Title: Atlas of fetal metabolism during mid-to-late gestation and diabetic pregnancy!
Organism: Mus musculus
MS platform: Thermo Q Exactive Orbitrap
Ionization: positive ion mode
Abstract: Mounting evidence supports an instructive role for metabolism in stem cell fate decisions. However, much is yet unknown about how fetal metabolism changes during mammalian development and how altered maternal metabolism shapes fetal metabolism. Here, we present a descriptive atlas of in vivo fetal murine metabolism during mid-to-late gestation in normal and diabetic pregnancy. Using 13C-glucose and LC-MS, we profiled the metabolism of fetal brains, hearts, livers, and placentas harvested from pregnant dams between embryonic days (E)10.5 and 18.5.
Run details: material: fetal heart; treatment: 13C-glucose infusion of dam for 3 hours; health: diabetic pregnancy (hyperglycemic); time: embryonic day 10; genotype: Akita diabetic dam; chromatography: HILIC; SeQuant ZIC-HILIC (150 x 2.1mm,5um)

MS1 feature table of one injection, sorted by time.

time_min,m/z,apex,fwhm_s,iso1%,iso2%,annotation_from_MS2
1.60,71.0853,4.6e5,21,-,-,
1.60,430.2439,4.5e5,11,-,-,
1.60,179.1796,4.5e5,13,-,-,
1.60,341.3160,4.3e5,19,-,-,
1.64,280.2635,6.1e8,24,20,-,C18H34NO+
1.64,278.2481,1.3e8,22,19,3,
1.64,404.2070,9.5e7,22,23,4,C22H30NO6+
1.64,296.2584,7.5e7,24,19,2,C18H34NO2+
1.64,297.2900,4.7e7,27,20,1,
1.64,387.1802,2.9e7,22,24,3,
1.64,263.2371,1.7e7,27,19,-,
1.64,310.2376,9.8e6,22,17,-,C18H32NO3+
1.64,387.1931,8.9e6,24,23,11,
1.64,256.2635,8.5e6,27,21,-,Palmitamide; C16H33NO [M+H]+
1.64,314.2688,8.2e6,27,20,-,
1.64,243.1831,6.5e6,30,35,-,
1.64,295.2745,4.6e6,22,28,-,
1.64,316.2118,4.3e6,19,13,-,
1.64,384.2956,3.9e6,22,19,-,
1.64,245.2265,3.7e6,24,-,-,
1.64,270.2429,3.1e6,22,19,-,
1.64,595.5411,2.9e6,22,44,-,
1.64,261.2214,2.7e6,24,19,-,
1.64,357.2384,2.6e6,24,27,-,
1.64,382.2797,2.6e6,19,23,-,
1.64,557.5045,2.6e6,22,37,-,
1.64,442.3377,2.6e6,21,-,-,
1.64,485.3587,2.5e6,24,33,-,
1.64,577.5306,2.4e6,22,38,-,
1.64,535.5201,2.3e6,24,45,-,
1.64,267.1228,2.3e6,19,-,-,
1.64,440.3221,1.9e6,21,-,-,
1.64,334.2507,1.9e6,24,-,-,
1.64,282.3354,1.7e6,11,-,-,
1.64,575.5145,1.7e6,16,-,-,
1.64,593.5251,1.6e6,19,36,-,
1.64,340.2694,1.6e6,13,-,-,
1.64,300.2897,1.6e6,27,-,-,
1.64,282.1496,1.5e6,24,-,-,
1.64,666.4370,1.4e6,22,-,-,
1.64,282.2923,1.4e6,24,-,-,
1.64,313.2374,1.3e6,24,-,-,
1.64,308.2945,1.2e6,21,-,-,
1.64,359.2538,1.2e6,22,-,-,
1.64,198.1854,1.2e6,24,-,-,
1.64,302.2328,1.2e6,16,-,-,
1.64,70.0652,1.2e6,27,-,-,
1.64,426.3427,1.1e6,21,-,-,
1.64,375.2489,1.1e6,24,-,-,
1.64,142.1227,1.1e6,52,-,-,
1.64,398.3114,1.1e6,21,-,-,
1.64,292.2846,1.0e6,21,-,-,
1.64,914.5466,9.8e5,19,-,-,
1.64,285.2058,9.0e5,16,-,-,
1.64,934.5725,8.1e5,19,48,-,
1.64,133.1011,7.3e5,24,-,-,
1.64,368.2644,7.1e5,22,-,-,
1.64,210.1853,6.6e5,32,-,-,
1.64,664.4221,6.6e5,11,-,-,
1.64,366.2489,6.2e5,16,-,-,
1.64,305.2589,6.0e5,16,-,-,
1.64,282.2494,5.9e5,30,-,-,
1.64,343.2594,5.4e5,24,-,-,
1.64,272.2223,5.3e5,13,-,-,
1.64,275.2582,5.3e5,16,-,-,
1.64,319.2745,5.2e5,16,-,-,
1.64,212.2010,5.2e5,32,-,-,
1.64,345.2747,5.1e5,22,-,-,
1.64,224.2011,5.1e5,24,-,-,
1.64,311.2216,5.1e5,11,-,-,
1.64,308.2066,5.1e5,27,-,-,
1.64,165.1638,5.0e5,16,-,-,
1.64,95.0850,4.8e5,13,-,-,
1.64,128.1072,4.6e5,11,-,-,
1.64,313.2851,4.5e5,19,-,-,
1.64,300.2168,4.3e5,13,-,-,
1.69,316.3210,4.0e7,24,21,2,C19H42NO2+
1.69,294.2428,2.5e7,24,21,-,
1.69,419.1701,1.8e7,22,26,4,C22H27O8+
1.69,316.2847,1.4e7,24,20,-,
1.69,420.2017,1.1e7,19,23,-,
1.69,436.1967,9.7e6,19,22,-,C22H30NO8+
1.69,312.2532,9.7e6,24,20,-,
1.69,283.1176,9.2e6,22,15,-,
1.69,219.1874,8.9e6,19,19,-,
1.69,401.1596,6.9e6,19,19,-,C22H25O7+
1.69,403.1753,6.5e6,24,33,-,
1.69,326.2534,5.1e6,16,17,82,
1.69,292.2270,4.7e6,22,26,-,
1.69,325.2488,4.5e6,22,-,-,
1.69,276.2324,3.8e6,22,22,-,
1.69,324.2378,3.7e6,19,-,-,
1.69,308.2218,3.5e6,22,-,-,
1.69,296.1858,2.6e6,19,-,-,
1.69,395.3004,2.3e6,19,-,-,
1.69,280.3199,1.9e6,13,-,-,
1.69,326.2326,1.8e6,22,-,-,
1.69,481.4730,1.8e6,19,-,-,
1.69,242.1752,1.8e6,22,-,-,
1.69,119.0487,1.6e6,22,-,-,
1.69,228.2324,1.4e6,22,-,-,
1.69,228.1960,1.4e6,19,-,-,
1.69,272.1860,1.3e6,19,-,-,
1.69,684.4469,1.2e6,16,-,-,
1.69,418.1862,1.0e6,19,-,-,
1.69,344.2431,9.9e5,22,-,-,
1.69,509.5041,9.3e5,22,-,-,
1.69,81.0696,9.1e5,19,-,-,
1.69,556.4061,8.6e5,24,-,-,
1.69,332.2351,8.2e5,21,-,-,
1.69,330.3368,8.1e5,22,-,-,
1.69,332.3161,8.1e5,19,-,-,
1.69,105.0703,8.1e5,19,-,-,
1.69,329.2798,7.4e5,22,-,-,
1.69,400.3423,7.3e5,19,-,-,
1.69,265.2010,7.1e5,16,-,-,
1.69,342.2276,6.8e5,16,-,-,
1.69,381.2846,6.7e5,16,-,-,
1.69,242.2116,6.5e5,16,-,-,
1.69,322.2225,6.5e5,16,-,-,
1.69,315.3006,6.4e5,19,-,-,
1.69,385.1647,5.7e5,22,-,-,
1.69,682.4312,5.4e5,16,-,-,
1.69,168.1384,5.1e5,22,-,-,
1.69,277.2166,4.9e5,27,-,-,
1.69,336.2478,4.8e5,19,-,-,
1.69,183.1381,3.6e5,32,-,-,
1.73,288.2896,1.4e8,24,19,2,
1.73,309.2269,4.4e6,22,-,-,
1.73,200.2010,2.8e6,19,-,-,
1.73,266.1965,2.5e6,19,-,-,
1.73,249.1697,2.2e6,16,-,-,
1.73,520.3404,1.3e6,19,-,-,
1.73,268.2118,1.3e6,13,-,-,
1.73,274.0840,1.0e6,16,-,-,
1.73,307.2380,9.9e5,16,-,-,
1.73,291.2428,9.5e5,19,-,-,
1.73,290.2114,9.5e5,16,-,-,
1.73,238.1205,8.0e5,19,-,-,
1.73,698.4256,7.5e5,13,-,-,
1.73,255.1593,7.2e5,16,-,-,
1.73,331.2674,7.0e5,22,-,-,
1.73,231.1592,7.0e5,19,-,-,
1.73,183.1493,5.8e5,13,-,-,
1.73,248.1647,5.7e5,13,-,-,
1.73,332.2794,5.6e5,11,-,-,
1.73,324.2172,5.4e5,24,-,-,
1.73,424.3420,5.4e5,19,-,-,
1.73,213.1486,5.2e5,27,-,-,
1.73,195.1381,4.9e5,13,-,-,
1.73,111.0808,4.8e5,22,-,-,
1.73,346.2139,4.3e5,19,-,-,
1.73,342.2477,4.1e5,13,-,-,
1.73,224.1859,3.4e5,11,-,-,
1.78,251.1855,8.1e6,16,14,-,
1.78,163.1330,6.8e6,13,11,-,
1.78,202.1439,3.0e6,39,-,-,
1.78,329.3161,2.5e6,19,-,-,
1.78,203.1392,2.3e6,16,-,-,
1.78,258.2793,2.2e6,22,-,-,
1.78,180.1595,2.1e6,13,-,-,
1.78,279.0935,1.6e6,19,-,-,
1.78,496.3397,1.5e6,22,-,-,
1.78,347.2903,1.5e6,30,-,-,
1.78,191.1279,1.4e6,16,-,-,
1.78,198.1491,1.4e6,19,-,-,
1.78,371.3267,1.2e6,16,-,-,
1.78,365.3011,1.1e6,16,-,-,
1.78,280.1435,1.1e6,32,-,-,
1.78,200.1646,9.4e5,19,-,-,
1.78,288.3402,7.5e5,22,-,-,
1.78,228.1596,6.2e5,24,-,-,
1.78,171.1016,6.0e5,44,-,-,
1.78,217.1548,5.9e5,16,-,-,
1.78,476.3067,5.7e5,11,-,-,
1.78,199.1330,5.7e5,13,-,-,
1.78,181.1223,5.4e5,19,-,-,
1.78,304.2845,5.3e5,13,-,-,
1.78,417.1545,5.2e5,24,-,-,
1.78,258.1702,4.6e5,22,-,-,
1.78,123.0806,4.2e5,24,-,-,
1.78,271.1780,3.5e5,25,-,-,
1.82,230.2479,4.8e6,16,15,-,
1.82,212.1647,4.1e6,19,13,-,
1.82,171.1493,3.7e6,13,-,-,
1.82,186.1490,2.4e6,16,-,-,
1.82,257.2223,1.9e6,11,-,-,
1.82,155.1067,1.8e6,24,-,-,
1.82,109.1016,1.4e6,24,-,-,
1.82,360.2016,1.4e6,11,-,-,
1.82,182.1541,1.3e6,27,-,-,
1.82,469.1753,1.2e6,11,-,-,
1.82,388.2539,1.1e6,11,-,-,
1.82,210.1490,9.8e5,19,-,-,
1.82,288.3462,8.7e5,24,-,-,
1.82,295.2117,8.0e5,16,-,-,
1.82,323.2330,7.6e5,24,-,-,
1.82,432.2803,7.1e5,13,-,-,
1.82,272.2588,7.0e5,24,-,-,
1.82,288.4205,6.3e5,13,-,-,
